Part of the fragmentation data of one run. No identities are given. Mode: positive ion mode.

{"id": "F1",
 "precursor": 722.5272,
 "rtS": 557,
 "peak_mz": [117.0901, 157.1210, 175.1329, 186.1227, 380.2441, 389.2504, 409.2628, 409.7692, 438.2880, 447.2924, 467.3093, 496.3322, 621.4208, 679.4675],
 "ab": [837, 610, 625, 621, 805, 919, 762, 699, 999, 938, 796, 680, 695, 693]}

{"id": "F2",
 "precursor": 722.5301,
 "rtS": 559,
 "peak_mz": [117.0912, 380.2473, 380.7500, 389.2495, 409.2711, 438.2858, 447.2921, 467.3045, 467.8129, 496.3279, 505.3316, 525.3505, 563.3773, 621.4105],
 "ab": [526, 603, 485, 753, 755, 999, 779, 701, 516, 481, 631, 628, 769, 507]}

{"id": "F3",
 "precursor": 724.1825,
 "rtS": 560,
 "peak_mz": [117.0919, 175.1321, 380.7455, 389.2492, 409.2694, 438.2880, 438.7894, 447.2881, 467.3111, 496.3315, 505.3362, 563.3747, 621.4224, 679.4630],
 "ab": [821, 506, 382, 896, 624, 999, 395, 800, 595, 610, 524, 792, 507, 743]}

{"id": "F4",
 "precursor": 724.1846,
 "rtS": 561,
 "peak_mz": [117.0921, 175.1327, 389.2513, 409.2701, 438.2929, 447.2932, 467.3105, 496.3313, 496.8290, 505.3332, 525.3580, 563.3786, 621.4152, 679.4577],
 "ab": [541, 528, 495, 750, 599, 999, 637, 719, 431, 602, 442, 508, 507, 817]}

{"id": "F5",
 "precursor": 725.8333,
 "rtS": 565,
 "peak_mz": [117.0907, 175.1341, 380.2448, 389.2500, 409.2679, 438.2888, 467.3098, 496.3310, 505.3365, 554.3745, 563.3762, 621.4169, 679.4587, 725.8334],
 "ab": [68, 59, 63, 92, 102, 103, 87, 84, 75, 58, 68, 60, 64, 999]}

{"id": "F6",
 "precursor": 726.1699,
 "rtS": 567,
 "peak_mz": [117.0915, 175.1323, 380.2468, 389.2498, 409.2700, 438.2900, 447.2954, 467.3081, 496.3322, 505.3368, 563.3759, 621.4166, 679.4592, 726.1683],
 "ab": [78, 72, 86, 107, 114, 142, 104, 94, 125, 78, 86, 71, 89, 999]}

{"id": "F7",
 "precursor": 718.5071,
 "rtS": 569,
 "peak_mz": [115.0761, 117.0915, 175.1337, 380.2470, 389.2508, 409.2684, 438.2891, 447.2928, 467.3091, 496.3309, 505.3356, 563.3746, 621.4185, 679.4561],
 "ab": [431, 999, 632, 487, 717, 711, 760, 887, 581, 639, 848, 506, 576, 492]}

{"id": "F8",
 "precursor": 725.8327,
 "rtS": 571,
 "peak_mz": [117.0913, 186.1254, 389.2492, 409.2661, 438.2884, 447.2926, 467.3078, 496.3290, 505.3365, 525.3500, 563.3757, 621.4164, 679.4611, 725.8344],
 "ab": [68, 57, 71, 79, 90, 75, 112, 85, 78, 50, 56, 57, 71, 999]}

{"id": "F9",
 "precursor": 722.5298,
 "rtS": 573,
 "peak_mz": [117.0912, 175.1313, 389.2523, 409.2669, 409.7678, 438.2886, 438.7904, 447.2917, 467.3094, 496.3299, 505.3327, 525.3513, 563.3762, 679.4599],
 "ab": [726, 627, 704, 578, 604, 999, 642, 708, 773, 686, 683, 607, 536, 682]}

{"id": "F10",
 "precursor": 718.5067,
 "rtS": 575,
 "peak_mz": [117.0910, 175.1326, 380.2473, 389.2506, 409.2678, 438.2904, 447.2924, 467.3095, 496.3291, 505.3317, 525.3491, 563.3735, 621.4159, 679.4578],
 "ab": [999, 807, 541, 656, 672, 889, 945, 751, 700, 688, 455, 475, 449, 603]}

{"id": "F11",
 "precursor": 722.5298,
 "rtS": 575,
 "peak_mz": [117.0918, 380.2462, 389.2505, 409.2668, 438.2868, 447.2932, 467.3093, 467.8127, 496.3313, 505.3364, 525.3546, 563.3777, 621.4218, 679.4589],
 "ab": [862, 645, 622, 999, 889, 758, 826, 527, 860, 806, 671, 726, 604, 619]}

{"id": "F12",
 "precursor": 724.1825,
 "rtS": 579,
 "peak_mz": [117.0919, 175.1324, 186.1251, 380.2478, 389.2494, 409.2676, 438.2876, 447.2932, 467.3089, 496.3319, 505.3353, 563.3761, 621.4211, 679.4583],
 "ab": [999, 619, 592, 814, 677, 846, 951, 910, 943, 824, 762, 827, 610, 789]}

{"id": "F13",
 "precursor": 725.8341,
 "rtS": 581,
 "peak_mz": [380.2467, 389.2500, 409.2672, 438.2884, 447.2920, 467.3094, 496.3345, 505.3334, 525.3557, 554.3724, 563.3773, 621.4198, 679.4591, 725.8345],
 "ab": [62, 56, 66, 73, 81, 82, 60, 61, 55, 55, 52, 56, 60, 999]}

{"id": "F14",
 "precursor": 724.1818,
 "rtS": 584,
 "peak_mz": [117.0915, 175.1335, 380.2491, 389.2496, 409.2671, 438.2891, 447.2926, 467.3049, 496.3310, 505.3362, 525.3509, 563.3760, 621.4205, 679.4638],
 "ab": [680, 591, 617, 849, 950, 978, 999, 790, 796, 643, 642, 741, 565, 835]}

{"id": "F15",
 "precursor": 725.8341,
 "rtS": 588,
 "peak_mz": [117.0909, 175.1329, 380.2450, 389.2506, 409.2682, 438.2883, 447.2918, 467.3091, 496.3300, 505.3365, 563.3771, 621.4164, 679.4634, 725.8340],
 "ab": [69, 52, 57, 55, 50, 69, 71, 91, 60, 55, 55, 51, 64, 999]}

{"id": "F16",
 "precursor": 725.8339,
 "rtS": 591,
 "peak_mz": [117.0916, 175.1321, 380.2461, 389.2491, 409.2676, 438.2890, 447.2961, 467.3113, 467.8160, 496.3291, 505.3335, 621.4168, 679.4608, 725.8346],
 "ab": [69, 49, 54, 58, 93, 84, 67, 92, 58, 74, 62, 57, 60, 999]}

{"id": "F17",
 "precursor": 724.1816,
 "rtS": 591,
 "peak_mz": [117.0914, 175.1331, 389.2553, 409.2690, 438.2881, 447.2900, 467.3099, 467.8128, 496.3323, 505.3355, 525.3544, 563.3744, 621.4193, 679.4603],
 "ab": [759, 904, 731, 721, 827, 999, 819, 555, 957, 991, 661, 739, 829, 926]}

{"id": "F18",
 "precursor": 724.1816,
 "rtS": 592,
 "peak_mz": [117.0923, 175.1329, 351.2237, 380.2491, 409.2688, 438.2870, 447.2933, 467.3101, 496.3296, 505.3343, 525.3535, 563.3755, 621.4185, 679.4606],
 "ab": [999, 400, 380, 483, 681, 620, 606, 636, 508, 535, 513, 467, 461, 573]}

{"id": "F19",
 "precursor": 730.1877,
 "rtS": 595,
 "peak_mz": [99.0806, 108.0851, 117.0908, 137.1066, 157.1227, 175.1311, 337.1027, 447.2918, 621.4088, 679.4660, 726.1685, 726.5042, 726.8347, 727.1739],
 "ab": [127, 156, 123, 115, 97, 122, 89, 91, 120, 137, 203, 999, 521, 242]}

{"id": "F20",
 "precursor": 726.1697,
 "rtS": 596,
 "peak_mz": [99.0816, 117.0899, 380.2440, 389.2505, 409.2703, 438.2894, 447.2945, 467.3069, 496.3304, 505.3355, 563.3760, 621.4142, 679.4636, 726.1698],
 "ab": [90, 172, 119, 100, 129, 138, 126, 138, 87, 113, 93, 102, 130, 999]}

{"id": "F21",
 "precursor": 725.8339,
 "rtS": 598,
 "peak_mz": [117.0912, 175.1339, 380.2460, 409.2672, 438.2890, 447.2912, 467.3064, 496.3312, 505.3374, 525.3500, 525.8536, 563.3802, 679.4595, 725.8344],
 "ab": [118, 67, 66, 60, 95, 79, 68, 60, 64, 76, 54, 72, 96, 999]}

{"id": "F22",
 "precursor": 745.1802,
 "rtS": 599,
 "peak_mz": [117.0894, 175.1338, 351.2235, 409.2663, 438.2839, 438.7911, 447.2942, 467.3112, 467.8177, 496.3306, 525.3511, 679.4595, 737.5003, 745.1810],
 "ab": [72, 71, 60, 82, 127, 83, 57, 78, 52, 90, 70, 68, 67, 999]}

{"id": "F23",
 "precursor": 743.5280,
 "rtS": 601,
 "peak_mz": [117.0906, 157.1233, 175.1313, 186.1251, 380.2484, 409.2641, 438.2883, 447.2898, 467.3096, 467.8120, 496.3268, 505.3355, 563.3757, 621.4218],
 "ab": [796, 623, 583, 575, 625, 633, 749, 794, 846, 561, 916, 999, 715, 589]}

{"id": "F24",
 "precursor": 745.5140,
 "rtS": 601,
 "peak_mz": [117.0909, 380.2446, 389.2530, 409.2684, 438.2905, 438.7906, 447.2941, 467.3138, 496.3329, 525.3535, 525.8540, 679.4587, 737.5076, 745.5172],
 "ab": [100, 137, 87, 194, 168, 88, 143, 141, 128, 132, 87, 93, 162, 999]}

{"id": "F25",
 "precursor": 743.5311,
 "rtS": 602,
 "peak_mz": [117.0913, 175.1339, 186.1243, 389.2465, 438.2879, 447.2937, 467.3116, 467.8125, 496.3281, 505.3334, 525.3495, 563.3740, 621.4203, 679.4598],
 "ab": [999, 587, 692, 598, 744, 761, 982, 532, 553, 857, 515, 529, 718, 581]}

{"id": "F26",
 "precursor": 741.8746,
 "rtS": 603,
 "peak_mz": [117.0906, 175.1340, 389.2485, 409.2668, 438.2859, 438.7892, 447.2914, 467.3072, 467.8121, 496.3301, 505.3353, 525.8582, 679.4556, 737.4977],
 "ab": [929, 522, 600, 599, 933, 543, 656, 999, 528, 699, 713, 541, 531, 539]}

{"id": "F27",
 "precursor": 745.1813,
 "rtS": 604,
 "peak_mz": [117.0905, 380.2497, 409.2679, 438.2881, 438.7838, 447.2924, 467.3116, 467.8105, 496.3298, 563.3769, 621.4209, 679.4601, 737.5010, 745.1813],
 "ab": [66, 68, 96, 97, 54, 102, 89, 71, 79, 52, 51, 55, 82, 999]}

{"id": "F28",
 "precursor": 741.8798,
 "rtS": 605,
 "peak_mz": [117.0910, 175.1324, 389.2485, 409.2688, 438.2873, 438.7900, 447.2938, 467.3087, 496.3307, 505.3282, 525.3501, 563.3707, 621.4141, 679.4592],
 "ab": [527, 603, 519, 859, 797, 681, 778, 999, 784, 510, 463, 501, 469, 602]}

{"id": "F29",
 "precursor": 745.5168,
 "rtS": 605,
 "peak_mz": [117.0909, 409.2673, 438.2899, 447.2950, 467.3097, 496.3329, 505.3353, 525.3525, 525.8531, 554.3769, 563.3821, 679.4608, 737.5006, 745.5163],
 "ab": [132, 117, 194, 103, 101, 145, 92, 108, 88, 87, 91, 148, 151, 999]}

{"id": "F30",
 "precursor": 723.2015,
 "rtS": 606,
 "peak_mz": [87.0443, 99.0814, 108.0861, 115.0769, 117.0916, 157.1225, 175.1331, 233.1769, 438.2881, 447.2868, 467.3157, 496.3309, 525.3517, 679.4579],
 "ab": [220, 223, 231, 467, 999, 185, 549, 389, 237, 249, 242, 211, 230, 233]}

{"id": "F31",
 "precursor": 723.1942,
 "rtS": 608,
 "peak_mz": [79.0657, 87.0437, 99.0812, 108.0886, 115.0763, 117.0926, 157.1221, 175.1320, 233.1705, 409.2643, 438.2901, 447.2898, 467.3120, 496.8327],
 "ab": [165, 441, 334, 195, 226, 999, 379, 551, 242, 147, 206, 152, 245, 196]}

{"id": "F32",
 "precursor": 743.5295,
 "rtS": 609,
 "peak_mz": [117.0914, 175.1328, 389.2498, 409.2660, 438.2856, 447.2941, 467.3104, 496.3308, 505.3335, 525.3528, 563.3784, 621.4160, 679.4605, 737.5034],
 "ab": [690, 999, 562, 721, 743, 619, 769, 618, 661, 729, 504, 528, 695, 630]}

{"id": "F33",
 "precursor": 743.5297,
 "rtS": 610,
 "peak_mz": [117.0917, 175.1337, 186.1239, 389.2516, 409.2662, 438.2874, 447.2936, 467.3109, 496.3342, 505.3339, 563.3784, 621.4146, 679.4601, 737.5029],
 "ab": [742, 692, 543, 645, 845, 999, 786, 735, 835, 687, 592, 614, 655, 797]}

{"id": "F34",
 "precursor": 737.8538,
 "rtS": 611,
 "peak_mz": [117.0913, 175.1334, 233.1758, 389.2508, 409.2690, 438.2873, 447.2927, 467.3107, 496.3321, 505.3347, 554.3738, 563.3763, 621.4191, 679.4590],
 "ab": [837, 999, 599, 623, 633, 617, 830, 806, 577, 800, 463, 676, 444, 564]}

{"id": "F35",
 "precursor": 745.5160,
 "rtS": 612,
 "peak_mz": [117.0912, 380.2469, 389.2528, 409.2663, 438.2896, 447.2938, 467.3099, 496.3305, 505.3352, 525.3492, 621.4198, 679.4619, 737.5040, 745.5168],
 "ab": [112, 99, 114, 136, 164, 104, 159, 134, 88, 97, 95, 112, 119, 999]}

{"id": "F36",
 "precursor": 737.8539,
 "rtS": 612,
 "peak_mz": [117.0917, 157.1226, 175.1319, 233.1741, 380.2469, 389.2512, 409.2675, 438.2881, 447.2917, 467.3091, 496.3320, 505.3354, 563.3777, 621.4183],
 "ab": [999, 487, 678, 505, 530, 519, 637, 776, 885, 940, 727, 748, 565, 526]}

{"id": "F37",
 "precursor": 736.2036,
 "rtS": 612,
 "peak_mz": [117.0913, 175.1326, 233.1742, 389.2520, 409.2660, 438.2872, 447.2923, 467.3106, 496.3286, 505.3365, 525.3521, 563.3776, 621.4178, 679.4625],
 "ab": [870, 716, 517, 705, 540, 999, 994, 835, 730, 656, 514, 516, 521, 487]}

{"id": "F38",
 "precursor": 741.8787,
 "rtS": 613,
 "peak_mz": [117.0914, 389.2512, 409.2675, 438.2876, 447.2931, 467.3087, 467.8081, 496.3297, 505.3346, 525.3506, 554.3718, 563.3785, 679.4615, 737.5029],
 "ab": [681, 684, 662, 999, 845, 912, 607, 820, 740, 605, 574, 594, 640, 695]}

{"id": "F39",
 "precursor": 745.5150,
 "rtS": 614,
 "peak_mz": [380.2462, 409.2664, 438.2893, 447.2918, 467.3098, 467.8104, 496.3286, 496.8320, 505.3349, 525.3494, 621.4190, 679.4603, 737.5032, 745.5150],
 "ab": [102, 126, 143, 115, 159, 109, 143, 102, 113, 117, 99, 119, 121, 999]}

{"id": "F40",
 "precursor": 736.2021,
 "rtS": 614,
 "peak_mz": [117.0906, 175.1335, 380.2469, 389.2496, 409.2650, 438.2883, 447.2928, 467.3098, 496.3304, 505.3363, 525.3505, 563.3776, 621.4198, 679.4600],
 "ab": [999, 765, 586, 765, 712, 807, 824, 736, 578, 827, 640, 563, 485, 535]}

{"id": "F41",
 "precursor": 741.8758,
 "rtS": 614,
 "peak_mz": [117.0915, 175.1328, 380.2453, 389.2534, 409.2671, 438.2883, 447.2921, 467.3088, 467.8147, 496.3300, 505.3369, 525.3496, 679.4621, 737.5005],
 "ab": [612, 529, 626, 535, 820, 888, 708, 999, 584, 951, 616, 639, 764, 724]}

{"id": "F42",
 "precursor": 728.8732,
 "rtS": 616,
 "peak_mz": [87.0428, 99.0807, 108.0859, 115.0755, 117.0914, 137.1070, 157.1219, 166.1286, 175.1331, 233.1751, 447.2925, 505.3331, 563.3804, 725.8332],
 "ab": [237, 377, 884, 561, 999, 349, 428, 419, 762, 456, 373, 290, 248, 248]}

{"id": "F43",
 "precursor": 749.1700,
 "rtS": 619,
 "peak_mz": [203.0935, 737.5004, 744.8446, 745.1809, 745.5155, 745.8500, 746.1861, 746.5211, 746.8555],
 "ab": [25, 21, 21, 189, 999, 653, 292, 112, 43]}

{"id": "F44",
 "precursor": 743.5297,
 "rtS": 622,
 "peak_mz": [117.0918, 175.1325, 389.2491, 409.2682, 438.2864, 447.2927, 467.3101, 496.3306, 505.3337, 525.3518, 563.3798, 621.4183, 679.4605, 737.4993],
 "ab": [680, 595, 584, 628, 918, 950, 999, 874, 778, 654, 640, 724, 803, 922]}

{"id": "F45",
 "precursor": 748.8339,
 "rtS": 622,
 "peak_mz": [744.8477, 745.1817, 745.4170, 745.5156, 745.8517, 746.1851, 746.5190, 746.8509],
 "ab": [89, 999, 26, 812, 498, 220, 56, 23]}

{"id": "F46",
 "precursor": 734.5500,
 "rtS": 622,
 "peak_mz": [117.0907, 157.1225, 175.1328, 233.1746, 389.2512, 409.2669, 438.2897, 447.2924, 467.3091, 496.3304, 505.3348, 563.3783, 621.4171, 679.4565],
 "ab": [999, 467, 819, 447, 676, 591, 553, 777, 641, 477, 586, 541, 498, 477]}

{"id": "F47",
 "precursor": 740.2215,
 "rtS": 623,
 "peak_mz": [117.0914, 175.1327, 380.2478, 389.2516, 409.2667, 438.2880, 447.2925, 467.3096, 496.3304, 496.8334, 505.3362, 525.3507, 554.3709, 563.3760],
 "ab": [705, 485, 593, 579, 829, 999, 757, 905, 759, 452, 564, 601, 474, 464]}

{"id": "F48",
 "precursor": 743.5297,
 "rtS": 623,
 "peak_mz": [117.0912, 175.1324, 380.2465, 389.2496, 409.2673, 438.2894, 447.2919, 467.3094, 496.3303, 505.3332, 525.3489, 621.4196, 679.4621, 737.5009],
 "ab": [883, 605, 639, 589, 851, 964, 897, 938, 999, 893, 670, 666, 749, 731]}

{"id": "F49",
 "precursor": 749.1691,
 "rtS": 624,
 "peak_mz": [117.0914, 155.0793, 505.3337, 679.4586, 737.5010, 744.8461, 745.1847, 745.3927, 745.5161, 745.8502, 746.1844, 746.5207, 746.8518],
 "ab": [21, 21, 22, 26, 33, 22, 166, 21, 999, 611, 338, 80, 35]}

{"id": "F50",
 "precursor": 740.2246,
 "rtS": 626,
 "peak_mz": [117.0910, 175.1330, 380.2443, 389.2515, 409.2675, 438.2890, 447.2928, 467.3081, 467.8117, 496.3306, 505.3353, 525.3522, 554.3743, 737.5018],
 "ab": [522, 483, 535, 570, 795, 854, 740, 999, 558, 711, 530, 648, 528, 557]}

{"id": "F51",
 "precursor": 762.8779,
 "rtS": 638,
 "peak_mz": [117.0917, 175.1324, 186.1256, 233.1725, 380.2496, 438.2913, 447.2910, 467.3116, 496.3275, 505.3337, 525.3528, 621.4177, 679.4584, 737.5090],
 "ab": [999, 697, 830, 850, 956, 748, 830, 925, 745, 819, 999, 809, 799, 858]}

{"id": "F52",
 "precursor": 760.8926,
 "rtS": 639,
 "peak_mz": [117.0912, 175.1302, 389.2510, 409.2679, 438.2893, 447.2912, 467.3142, 467.8111, 496.3342, 525.3544, 525.8533, 554.3743, 583.3974, 737.5012],
 "ab": [696, 723, 671, 703, 999, 806, 660, 510, 569, 732, 579, 543, 504, 598]}

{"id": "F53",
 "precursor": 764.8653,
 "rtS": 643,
 "peak_mz": [175.1332, 380.2472, 409.2676, 438.2903, 447.2923, 467.8100, 496.3276, 505.3343, 525.3538, 563.3793, 621.4180, 679.4625, 737.5043, 764.8649],
 "ab": [117, 130, 117, 111, 152, 95, 175, 122, 126, 96, 96, 122, 131, 999]}

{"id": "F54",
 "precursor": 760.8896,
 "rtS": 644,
 "peak_mz": [117.0908, 175.1337, 186.1245, 380.2455, 409.2667, 438.2895, 447.2921, 467.3120, 496.3328, 505.3329, 525.3508, 554.3716, 621.4191, 737.5045],
 "ab": [776, 484, 578, 602, 820, 999, 696, 991, 744, 552, 512, 508, 453, 454]}

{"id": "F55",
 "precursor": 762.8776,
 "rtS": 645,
 "peak_mz": [117.0915, 175.1326, 389.2508, 409.2658, 438.2882, 438.7923, 447.2896, 467.3092, 496.3336, 505.3357, 525.3485, 621.4202, 679.4604, 737.5029],
 "ab": [999, 551, 812, 966, 864, 506, 591, 855, 545, 689, 639, 546, 666, 580]}

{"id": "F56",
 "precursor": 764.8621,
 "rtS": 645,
 "peak_mz": [117.0917, 175.1329, 380.2458, 389.2505, 409.2678, 438.2889, 447.2913, 467.3084, 496.3311, 505.3321, 525.3486, 554.3714, 737.5019, 764.8628],
 "ab": [134, 129, 121, 123, 209, 184, 166, 157, 172, 120, 184, 137, 168, 999]}

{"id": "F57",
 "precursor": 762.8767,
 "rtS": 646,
 "peak_mz": [117.0910, 157.1213, 175.1329, 389.2520, 409.2662, 438.2886, 447.2917, 467.3102, 496.3315, 496.8305, 505.3332, 525.3475, 679.4630, 737.5016],
 "ab": [999, 595, 694, 555, 702, 841, 760, 879, 598, 571, 815, 676, 648, 686]}

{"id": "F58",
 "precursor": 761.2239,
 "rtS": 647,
 "peak_mz": [117.0912, 175.1325, 233.1742, 380.2461, 409.2656, 438.2903, 438.7883, 447.2918, 467.3094, 496.3308, 525.3525, 563.3766, 621.4178, 737.5067],
 "ab": [928, 640, 652, 677, 592, 816, 608, 684, 999, 926, 634, 572, 654, 624]}

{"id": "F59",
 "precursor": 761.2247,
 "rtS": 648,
 "peak_mz": [117.0912, 380.2473, 409.2666, 409.7693, 438.2872, 447.2915, 467.3074, 496.3323, 496.8322, 505.3343, 525.3529, 621.4197, 679.4626, 737.4999],
 "ab": [785, 617, 750, 574, 999, 656, 881, 774, 602, 808, 647, 720, 710, 709]}

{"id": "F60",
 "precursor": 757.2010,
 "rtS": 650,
 "peak_mz": [117.0911, 175.1335, 389.2531, 409.2668, 438.2883, 447.2942, 467.3093, 496.3339, 505.3350, 525.3519, 563.3768, 621.4201, 679.4647, 737.5027],
 "ab": [999, 628, 425, 653, 521, 665, 766, 550, 642, 585, 447, 467, 382, 428]}

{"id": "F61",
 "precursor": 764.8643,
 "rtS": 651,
 "peak_mz": [117.0914, 380.2453, 409.2663, 438.2884, 447.2935, 467.3116, 467.8107, 496.3305, 505.3344, 525.3533, 525.8508, 679.4629, 737.5010, 764.8651],
 "ab": [94, 97, 133, 192, 145, 178, 92, 166, 118, 113, 105, 113, 131, 999]}

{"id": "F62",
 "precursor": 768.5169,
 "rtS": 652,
 "peak_mz": [99.0818, 117.0907, 174.0722, 232.1137, 563.3774, 621.4203, 737.5078, 764.5298, 764.7490, 764.8644, 765.1987, 765.5348, 765.8646, 766.2029],
 "ab": [21, 23, 24, 25, 21, 25, 35, 200, 22, 999, 684, 291, 89, 33]}

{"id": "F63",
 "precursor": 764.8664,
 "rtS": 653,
 "peak_mz": [117.0910, 389.2511, 409.2686, 438.2868, 447.2910, 467.3097, 496.3315, 505.3338, 525.3516, 554.3713, 563.3766, 679.4592, 737.5004, 764.8642],
 "ab": [118, 94, 116, 154, 120, 121, 160, 95, 129, 106, 92, 115, 119, 999]}

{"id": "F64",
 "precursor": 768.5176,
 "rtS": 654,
 "peak_mz": [175.1334, 261.1373, 365.1392, 679.4632, 764.1768, 764.5263, 764.8644, 765.1989, 765.5310, 765.8656, 766.2063],
 "ab": [22, 22, 23, 20, 21, 189, 999, 623, 214, 117, 28]}

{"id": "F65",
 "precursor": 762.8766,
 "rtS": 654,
 "peak_mz": [117.0919, 175.1323, 389.2525, 409.2673, 438.2897, 447.2918, 467.3105, 496.3309, 496.8328, 505.3347, 525.3523, 563.3782, 679.4578, 737.5024],
 "ab": [886, 697, 640, 780, 972, 760, 999, 820, 576, 822, 666, 610, 628, 685]}

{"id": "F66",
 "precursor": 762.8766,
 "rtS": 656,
 "peak_mz": [117.0916, 175.1326, 380.2475, 389.2491, 409.2687, 438.2891, 447.2934, 467.3103, 496.3334, 505.3329, 563.3771, 621.4172, 679.4625, 737.5028],
 "ab": [921, 591, 594, 621, 643, 999, 922, 945, 734, 597, 548, 671, 741, 826]}

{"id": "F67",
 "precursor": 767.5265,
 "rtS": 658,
 "peak_mz": [764.1946, 764.5290, 764.8635, 765.1984, 765.5333, 765.8678],
 "ab": [661, 999, 684, 404, 141, 49]}

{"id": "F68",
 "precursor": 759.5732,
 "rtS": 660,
 "peak_mz": [117.0917, 186.1237, 380.2470, 389.2508, 409.2674, 438.2885, 447.2937, 467.3083, 496.3301, 505.3333, 525.3534, 621.4178, 679.4614, 737.5023],
 "ab": [664, 461, 620, 557, 724, 869, 684, 999, 812, 544, 706, 493, 524, 487]}

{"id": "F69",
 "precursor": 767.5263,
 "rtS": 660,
 "peak_mz": [764.1943, 764.5287, 764.8649, 765.1982, 765.5342, 765.8657],
 "ab": [627, 999, 712, 351, 132, 33]}

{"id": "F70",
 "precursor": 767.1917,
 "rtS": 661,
 "peak_mz": [764.1951, 764.5290, 764.8639, 765.1981, 765.5322],
 "ab": [779, 999, 742, 393, 166]}

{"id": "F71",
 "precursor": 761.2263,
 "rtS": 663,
 "peak_mz": [117.0913, 380.2453, 389.2521, 409.2664, 438.2892, 447.2925, 467.3100, 467.8099, 496.3317, 505.3357, 525.3542, 554.3712, 621.4210, 679.4612],
 "ab": [539, 531, 518, 680, 999, 660, 799, 496, 746, 507, 558, 489, 527, 516]}

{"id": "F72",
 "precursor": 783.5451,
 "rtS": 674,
 "peak_mz": [99.0799, 117.0932, 186.1223, 409.2584, 438.2990, 467.3082, 496.3321, 505.3244, 525.3523, 525.8557, 554.3749, 583.8977, 764.1984, 783.5418],
 "ab": [91, 99, 122, 131, 128, 114, 244, 96, 136, 96, 140, 91, 109, 999]}

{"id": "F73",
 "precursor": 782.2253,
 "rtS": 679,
 "peak_mz": [117.0914, 175.1324, 186.1240, 389.2515, 438.2909, 447.2976, 467.3094, 496.3356, 505.3352, 525.3484, 554.3692, 554.8695, 679.4591, 737.5011],
 "ab": [999, 571, 428, 583, 776, 625, 591, 625, 466, 739, 746, 482, 653, 424]}

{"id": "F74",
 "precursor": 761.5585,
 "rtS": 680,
 "peak_mz": [117.0906, 175.1325, 186.1248, 380.2460, 409.2662, 438.2861, 447.2891, 467.3102, 496.3294, 505.3365, 525.8527, 621.4197, 679.4598, 737.5016],
 "ab": [999, 530, 552, 557, 776, 716, 582, 897, 537, 574, 582, 654, 600, 520]}

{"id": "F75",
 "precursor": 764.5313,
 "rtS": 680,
 "peak_mz": [117.0913, 186.1245, 380.2472, 389.2514, 409.2649, 438.2889, 447.2942, 467.3114, 496.3288, 505.3369, 525.3521, 679.4576, 737.5052, 764.5283],
 "ab": [72, 70, 79, 80, 95, 114, 71, 94, 97, 79, 96, 71, 96, 999]}

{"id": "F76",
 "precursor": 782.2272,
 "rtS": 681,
 "peak_mz": [117.0917, 157.1201, 175.1318, 389.2457, 409.2664, 438.2867, 447.2905, 467.3116, 496.8331, 505.3309, 525.3588, 554.3749, 679.4608, 737.5143],
 "ab": [806, 549, 781, 600, 999, 737, 568, 959, 755, 647, 590, 590, 742, 554]}

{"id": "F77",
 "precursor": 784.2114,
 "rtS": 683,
 "peak_mz": [186.1239, 351.2234, 409.2662, 438.2846, 447.2918, 467.3089, 467.8083, 496.3298, 496.8342, 525.3527, 563.3807, 621.4172, 737.5012, 784.2098],
 "ab": [90, 91, 139, 110, 89, 128, 93, 146, 86, 149, 78, 105, 86, 999]}

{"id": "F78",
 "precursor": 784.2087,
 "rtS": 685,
 "peak_mz": [117.0910, 175.1320, 380.2465, 409.2675, 438.2885, 447.2948, 467.3116, 467.8074, 505.3318, 525.3503, 554.3739, 679.4630, 737.5073, 784.2120],
 "ab": [89, 82, 87, 164, 130, 106, 126, 81, 75, 120, 85, 97, 86, 999]}

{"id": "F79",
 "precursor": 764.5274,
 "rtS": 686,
 "peak_mz": [157.1223, 175.1348, 186.1242, 233.1744, 351.2278, 380.2455, 409.2639, 438.2873, 447.2906, 467.3111, 505.3356, 525.3504, 554.3776, 764.5290],
 "ab": [73, 84, 105, 66, 68, 92, 92, 82, 112, 68, 90, 88, 78, 999]}

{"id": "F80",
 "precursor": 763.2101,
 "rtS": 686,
 "peak_mz": [117.0915, 157.1047, 233.1768, 351.2274, 380.2440, 409.2667, 438.2938, 447.2919, 467.3059, 505.3378, 525.3578, 583.8895, 621.4197, 737.5060],
 "ab": [589, 536, 528, 474, 435, 726, 399, 607, 424, 999, 449, 456, 629, 708]}

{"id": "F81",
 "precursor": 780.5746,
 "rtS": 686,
 "peak_mz": [117.0911, 380.2464, 409.2697, 438.2882, 447.2918, 467.3081, 467.8082, 496.3293, 505.3327, 525.3515, 525.8545, 554.3719, 563.3791, 737.5012],
 "ab": [682, 671, 962, 976, 744, 976, 608, 999, 610, 801, 467, 674, 571, 622]}

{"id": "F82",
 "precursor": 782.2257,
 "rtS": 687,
 "peak_mz": [117.0923, 380.2475, 389.2502, 409.2653, 438.2891, 447.2931, 467.3089, 496.3312, 505.3360, 525.3505, 525.8495, 554.3730, 679.4619, 737.5013],
 "ab": [695, 530, 637, 722, 929, 772, 999, 882, 564, 733, 542, 599, 559, 567]}

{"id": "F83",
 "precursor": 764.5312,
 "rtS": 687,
 "peak_mz": [99.0783, 186.1245, 215.1451, 233.1750, 389.2552, 409.2656, 409.7692, 438.2818, 438.7975, 447.2911, 467.3062, 496.3280, 737.5034, 764.5300],
 "ab": [62, 72, 64, 71, 80, 66, 83, 87, 78, 83, 111, 108, 88, 999]}

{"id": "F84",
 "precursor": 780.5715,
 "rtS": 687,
 "peak_mz": [117.0919, 175.1321, 380.2427, 389.2514, 409.2664, 438.2876, 447.2892, 467.3099, 496.3300, 525.3531, 554.3762, 583.3965, 679.4647, 737.5037],
 "ab": [647, 580, 562, 527, 655, 891, 509, 999, 824, 907, 833, 691, 556, 631]}

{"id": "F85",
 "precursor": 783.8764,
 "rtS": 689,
 "peak_mz": [117.0925, 389.2499, 409.2683, 438.2910, 447.2911, 467.3108, 496.3299, 525.3521, 554.3730, 563.3777, 583.3952, 679.4631, 737.5060, 783.8758],
 "ab": [64, 60, 97, 117, 87, 128, 111, 78, 71, 64, 62, 79, 65, 999]}

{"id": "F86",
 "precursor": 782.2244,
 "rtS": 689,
 "peak_mz": [117.0911, 175.1323, 380.2443, 409.2655, 438.2874, 447.2936, 467.3099, 467.8139, 496.3292, 525.3545, 563.3771, 621.4214, 679.4595, 737.5039],
 "ab": [838, 569, 591, 706, 999, 933, 943, 583, 694, 733, 574, 592, 618, 672]}

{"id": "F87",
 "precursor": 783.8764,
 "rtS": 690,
 "peak_mz": [380.2477, 389.2521, 409.2666, 438.2874, 447.2913, 467.3082, 496.3308, 505.3356, 525.3526, 525.8541, 554.3754, 679.4598, 737.5062, 783.8760],
 "ab": [71, 52, 87, 104, 81, 128, 127, 65, 78, 56, 56, 69, 73, 999]}

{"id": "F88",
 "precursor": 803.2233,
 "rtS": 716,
 "peak_mz": [117.0931, 409.2630, 409.7619, 467.3084, 496.3297, 496.8355, 554.3716, 583.3873, 737.4985, 783.5449, 783.8746, 784.2110, 795.5438, 803.2231],
 "ab": [64, 54, 63, 78, 96, 65, 58, 78, 52, 192, 162, 97, 69, 999]}

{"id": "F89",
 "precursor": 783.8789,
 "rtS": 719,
 "peak_mz": [117.0924, 175.1330, 380.2497, 389.2516, 409.2688, 438.2913, 467.3087, 496.3337, 525.3486, 554.3769, 563.3765, 621.4221, 737.4987, 783.8760],
 "ab": [38, 37, 48, 42, 45, 86, 90, 67, 50, 40, 41, 43, 37, 999]}

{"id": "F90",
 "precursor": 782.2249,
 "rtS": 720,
 "peak_mz": [117.0897, 389.2521, 409.2708, 438.2909, 447.2924, 467.3083, 467.8110, 496.3303, 496.8331, 505.3344, 525.3546, 554.8759, 621.4167, 737.5037],
 "ab": [539, 514, 552, 506, 490, 999, 482, 642, 453, 435, 532, 482, 429, 456]}

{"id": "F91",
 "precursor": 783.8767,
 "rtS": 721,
 "peak_mz": [117.0911, 157.1027, 380.2480, 409.2657, 438.2921, 447.2950, 467.3068, 467.8109, 496.3306, 496.8301, 525.3498, 679.4608, 737.5041, 783.8763],
 "ab": [49, 44, 46, 70, 62, 43, 61, 46, 67, 48, 47, 43, 44, 999]}

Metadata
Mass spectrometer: maXis
Run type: blank
Method: C18 RP-UPLC maXis Impact positive mode
